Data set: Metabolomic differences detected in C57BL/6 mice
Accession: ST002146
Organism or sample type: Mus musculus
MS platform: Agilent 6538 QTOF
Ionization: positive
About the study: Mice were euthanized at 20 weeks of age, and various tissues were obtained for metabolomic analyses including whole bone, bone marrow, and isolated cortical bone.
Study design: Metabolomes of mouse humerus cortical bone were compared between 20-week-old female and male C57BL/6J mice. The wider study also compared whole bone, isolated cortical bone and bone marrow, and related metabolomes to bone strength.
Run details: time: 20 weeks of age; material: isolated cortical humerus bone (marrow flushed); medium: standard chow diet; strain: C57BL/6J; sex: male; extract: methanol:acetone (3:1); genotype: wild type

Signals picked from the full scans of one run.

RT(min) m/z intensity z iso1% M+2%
18.10 100.953 7.4e3 - - -
18.10 266.954 1.7e3 - - -
18.16 425.210 1.5e3 - - -
18.16 109.099 1.3e3 - - -
18.19 120.964 6.2e3 - - -
18.19 134.891 1.5e3 - - -
18.19 150.123 1.4e3 - - -
18.21 121.968 1.4e3 - - -
18.23 143.995 1.5e3 - - -
18.26 240.953 2.8e3 - - -
18.26 137.102 1.8e3 - - -
18.28 136.927 5.7e3 - - -
18.28 166.936 3.2e3 - - -
18.28 1559.908 1.5e3 - - -
18.30 143.991 1.3e3 - - -
18.30 259.108 1.3e3 - - -
18.32 158.972 3.1e3 - - -
18.37 120.964 6.4e3 - - -
18.37 149.901 1.4e3 - - -
18.39 146.077 1.6e3 - - -
18.39 393.212 1.4e3 - - -
18.41 217.103 3.9e3 - - -
18.41 285.271 2.3e3 - - -
18.41 208.906 1.9e3 - - -
18.41 133.004 1.5e3 - - -
18.41 260.886 1.3e3 - - -
18.44 147.028 3.8e3 - - -
18.44 226.948 1.9e3 - - -
18.46 138.101 2.9e3 - - -
18.48 134.891 1.9e3 - - -
18.48 270.912 1.6e3 - - -
18.48 193.991 1.5e3 - - -
18.55 294.896 1.7e3 - - -
18.55 342.231 1.3e3 - - -
18.55 150.123 1.2e3 - - -
18.57 192.937 4.8e3 - - -
18.57 1521.940 1.3e3 - - -
18.60 100.953 8.4e3 - - -
18.60 230.884 5.8e3 - - -
18.60 239.234 1.3e3 - - -
18.62 150.929 1.8e3 - - -
18.62 210.906 1.4e3 - - -
18.66 209.978 1.3e3 - - -
18.66 162.903 1.2e3 - - -
18.69 208.906 2.1e3 - - -
18.71 133.924 3.3e3 - - -
18.71 172.856 2.5e3 - - -
18.71 245.095 1.4e3 - - -
18.73 220.932 1.6e3 - - -
18.75 217.097 3.9e3 - - -
18.78 111.943 2.5e3 - - -
18.80 136.996 6.9e3 - - -
18.80 301.134 2.0e3 - - -
18.80 152.901 2.0e3 - - -
18.80 130.155 1.5e3 - - -
18.82 246.857 3.1e3 - - -
18.82 134.891 2.2e3 - - -
18.82 175.915 2.0e3 - - -
18.82 172.861 1.8e3 - - -
18.85 204.884 2.0e3 - - -
18.85 208.911 1.4e3 - - -
18.87 138.994 3.2e3 - - -
18.87 158.972 2.9e3 - - -
18.87 178.024 2.1e3 - - -
18.89 140.956 9.2e3 - - -
18.89 217.103 3.5e3 - - -
18.89 297.164 1.3e3 - - -
18.91 161.977 2.0e3 - - -
18.94 107.947 9.2e3 - - -
18.94 138.097 2.3e3 - - -
18.96 120.964 8.8e3 - - -
18.96 137.962 3.5e3 - - -
18.96 1243.957 2.4e3 - - -
18.96 178.903 1.2e3 - - -
19.00 110.941 6.0e3 - - -
19.00 301.140 1.4e3 - - -
19.05 116.973 5.1e3 - - -
19.05 139.959 1.3e3 - - -
19.07 231.905 1.8e3 - - -
19.07 266.954 1.8e3 - - -
19.07 133.008 1.5e3 - - -
19.07 1521.954 1.3e3 - - -
19.07 190.927 1.3e3 - - -
19.10 124.963 4.8e3 - - -
19.12 142.970 3.2e3 - - -
19.12 111.940 2.2e3 - - -
19.16 164.992 3.0e3 - - -
19.16 201.883 2.4e3 - - -
19.16 191.938 2.2e3 - - -
19.19 115.956 9.7e3 - - -
19.19 132.899 3.8e3 - - -
19.19 285.276 2.6e3 - - -
19.19 134.891 2.3e3 - - -
19.19 208.906 2.0e3 - - -
19.19 121.968 1.9e3 - - -
19.19 99.998 1.8e3 - - -
19.21 220.932 1.7e3 - - -
19.23 108.957 4.8e3 - - -
19.25 128.948 3.9e3 - - -
19.30 150.912 2.0e3 - - -
